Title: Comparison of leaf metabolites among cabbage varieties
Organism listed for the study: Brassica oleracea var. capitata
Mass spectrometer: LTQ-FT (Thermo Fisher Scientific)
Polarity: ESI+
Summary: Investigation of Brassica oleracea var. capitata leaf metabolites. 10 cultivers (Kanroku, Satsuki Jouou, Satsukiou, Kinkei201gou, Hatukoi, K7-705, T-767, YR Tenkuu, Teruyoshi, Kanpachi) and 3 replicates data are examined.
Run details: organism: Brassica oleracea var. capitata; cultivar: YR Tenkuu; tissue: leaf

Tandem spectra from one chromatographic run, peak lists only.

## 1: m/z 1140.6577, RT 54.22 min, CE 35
1010.5736:4 1011.6503:5 1053.6150:3 1054.7284:3 1081.5647:100 1082.6099:98 1111.6562:4 1112.6855:3 1121.5922:38 1122.6409:39

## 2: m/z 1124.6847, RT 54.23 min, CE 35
864.5848:2 994.6887:3 995.5784:6 1038.6493:3 1065.6741:30 1066.6606:100 1067.6567:2 1096.7639:3 1105.6962:6 1106.6499:21

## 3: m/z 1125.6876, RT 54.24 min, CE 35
864.5356:3 995.5209:5 996.6345:7 1038.7235:3 1039.6709:3 1063.7650:2 1066.6372:71 1067.6450:100 1096.6594:2 1097.7322:3 1106.6746:13 1107.7023:28

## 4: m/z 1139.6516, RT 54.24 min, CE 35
1010.7246:3 1053.7064:3 1081.5715:100 1111.7522:3 1121.6378:37

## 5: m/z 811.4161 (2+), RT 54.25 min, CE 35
308.2859:3 456.1981:3 665.7842:6 666.5452:10 680.1472:49 680.9376:11 722.7581:14 723.5016:5 728.1650:3 736.7180:100 737.4532:30 788.2780:18 788.9601:8 793.2490:6 794.0263:8 801.8281:4 802.4643:2 994.6032:3 995.4607:3 1065.4873:5 1066.5629:7 1164.5597:10 1165.5992:13 1166.6061:5 1221.6323:4 1222.5829:6 1223.6409:3

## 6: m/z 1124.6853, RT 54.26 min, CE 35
994.5286:7 995.7291:7 1037.7300:3 1038.6936:3 1065.6272:83 1066.6256:100 1095.6454:3 1096.5884:4 1105.6516:18 1106.6104:24

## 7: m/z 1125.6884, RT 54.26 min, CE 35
864.5598:3 899.6730:2 995.6785:7 996.7003:5 1038.6932:3 1039.6586:3 1066.0784:24 1066.6903:100 1067.6343:71 1096.6277:4 1097.6515:3 1106.6486:29 1107.6389:20

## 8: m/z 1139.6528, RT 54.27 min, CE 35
1010.6406:3 1053.7321:3 1081.5724:100 1082.6477:2 1111.7874:2 1121.6393:40

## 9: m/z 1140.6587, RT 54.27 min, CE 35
1010.5621:3 1011.5073:3 1054.6357:3 1081.5682:58 1082.5564:100 1083.6481:2 1112.6304:3 1121.5872:21 1122.6250:41

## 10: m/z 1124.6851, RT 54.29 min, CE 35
994.5923:6 995.6648:8 1037.6003:3 1038.6168:5 1065.6290:85 1066.6101:100 1095.6309:3 1096.6776:4 1105.6317:20 1106.6550:27

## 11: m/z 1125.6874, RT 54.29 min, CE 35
865.6146:2 995.8318:5 996.6515:6 1038.6346:2 1039.7120:4 1065.8475:5 1066.6365:51 1067.6019:100 1068.5791:2 1097.6857:4 1106.7214:13 1107.6539:25

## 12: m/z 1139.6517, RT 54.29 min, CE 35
1010.4933:4 1053.6704:3 1081.5256:100 1111.5284:2 1121.5701:40

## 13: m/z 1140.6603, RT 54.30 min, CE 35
1010.5660:4 1011.5646:4 1053.6594:3 1054.6984:3 1081.6628:100 1082.6411:97 1111.6514:3 1112.7136:2 1121.6382:38 1122.6145:39

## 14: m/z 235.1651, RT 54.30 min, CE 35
86.0606:100 118.0395:15

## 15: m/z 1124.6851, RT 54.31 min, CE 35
864.5649:2 994.5656:3 995.6278:7 1037.8033:2 1038.7102:4 1065.6219:46 1066.5972:100 1096.6228:4 1105.6754:9 1106.5808:24

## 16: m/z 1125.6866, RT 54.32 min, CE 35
995.6405:5 996.6538:6 1038.7896:3 1039.7169:3 1063.7809:2 1066.5798:71 1067.6041:100 1096.6382:2 1097.7352:3 1106.6027:15 1107.6259:25

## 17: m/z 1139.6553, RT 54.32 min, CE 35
1010.6450:3 1053.5693:3 1081.5557:100 1111.5424:2 1121.0267:4 1121.6421:35

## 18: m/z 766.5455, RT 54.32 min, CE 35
267.0078:5 343.1218:5 367.0710:5 539.3342:6 540.1348:6 541.2506:9 551.5285:7 553.3087:5 559.6546:4 569.4373:33 586.9451:9 587.5461:100 612.3659:4 627.4280:6 636.3065:4 637.1856:7 642.4239:5 653.3535:9 654.1689:6 655.2972:11 656.4465:18 668.8528:13 680.4243:4 681.6340:8 706.1684:7 731.1523:17 746.9156:4 748.7465:16

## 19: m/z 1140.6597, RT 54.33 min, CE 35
1011.5945:4 1054.7487:3 1081.5710:43 1082.5818:100 1111.7112:2 1112.6250:3 1121.5695:17 1122.5784:41

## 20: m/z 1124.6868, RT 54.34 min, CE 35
863.5078:3 864.5370:2 994.6208:6 995.6857:8 1038.6631:4 1065.6857:81 1066.6305:100 1095.6279:3 1096.6892:5 1105.6709:18 1106.6592:25

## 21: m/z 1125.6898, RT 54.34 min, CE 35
995.7705:4 996.7180:5 1039.7009:4 1065.9574:6 1066.6735:50 1067.6272:100 1096.6044:3 1097.7686:5 1106.6732:14 1107.6691:24

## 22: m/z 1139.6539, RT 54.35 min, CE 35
1010.5413:4 1053.6355:2 1081.5708:100 1111.6727:3 1121.6190:41

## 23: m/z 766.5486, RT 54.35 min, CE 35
243.7290:5 274.2769:4 331.3996:5 414.4703:3 478.4069:3 533.3775:3 539.6131:4 540.4042:3 541.4343:15 551.6089:7 553.1419:8 569.3221:17 570.3557:7 580.2536:5 587.3599:100 636.3381:4 637.5604:10 649.4966:15 654.5089:30 656.5338:10 691.8947:4 720.7191:6 723.4980:7 730.9211:8 731.6657:5 736.3603:3 748.3822:17 749.7241:3

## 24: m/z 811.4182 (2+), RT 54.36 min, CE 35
308.2259:3 456.1616:3 665.8237:3 666.5467:14 680.1688:52 680.9518:14 722.7335:9 723.4578:4 727.8044:3 728.6447:3 736.7245:100 737.4892:27 788.2512:23 789.0211:6 793.2622:6 793.9357:9 801.8892:5 994.4625:2 995.4479:3 1065.4769:7 1066.5457:6 1067.5870:2 1164.5437:13 1165.5603:17 1166.5984:4 1221.5533:6 1222.5765:6 1223.6482:3

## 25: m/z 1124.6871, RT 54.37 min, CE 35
864.6136:2 994.6053:4 995.6189:7 1037.6619:2 1038.5912:4 1065.6537:49 1066.6279:100 1095.6467:3 1096.7201:4 1105.6414:11 1106.6095:25

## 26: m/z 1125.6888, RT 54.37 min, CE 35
995.6726:4 996.6849:7 1038.5948:2 1039.6483:5 1063.7533:2 1065.8154:5 1066.6995:56 1067.6458:100 1097.6299:4 1106.6338:10 1107.6453:28

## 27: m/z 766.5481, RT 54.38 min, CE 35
309.3647:3 401.3668:3 475.7920:2 489.3547:3 540.2482:4 550.5214:2 562.8799:2 569.4120:11 583.5516:2 587.4857:100 604.7180:2 625.2102:3 637.4188:14 643.0172:4 648.4672:3 649.5704:2 654.5394:13 656.4122:8 666.3207:3 703.3751:5 706.6786:2 721.0617:2 731.3002:9 739.6508:4 748.7313:3

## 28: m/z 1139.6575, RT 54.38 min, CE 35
1010.5496:4 1053.5725:3 1081.5480:100 1082.7332:3 1111.5974:3 1121.5511:42

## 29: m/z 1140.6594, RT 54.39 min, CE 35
1010.5573:4 1011.7092:4 1053.6140:3 1054.6655:3 1081.6404:100 1082.6342:86 1111.5964:3 1112.5857:3 1121.6682:36 1122.6400:35

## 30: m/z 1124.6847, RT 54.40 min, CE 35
994.5850:4 995.6296:7 1037.6096:3 1038.7090:3 1065.6606:62 1066.6158:100 1095.6360:2 1096.6877:4 1105.8020:16 1106.6846:21
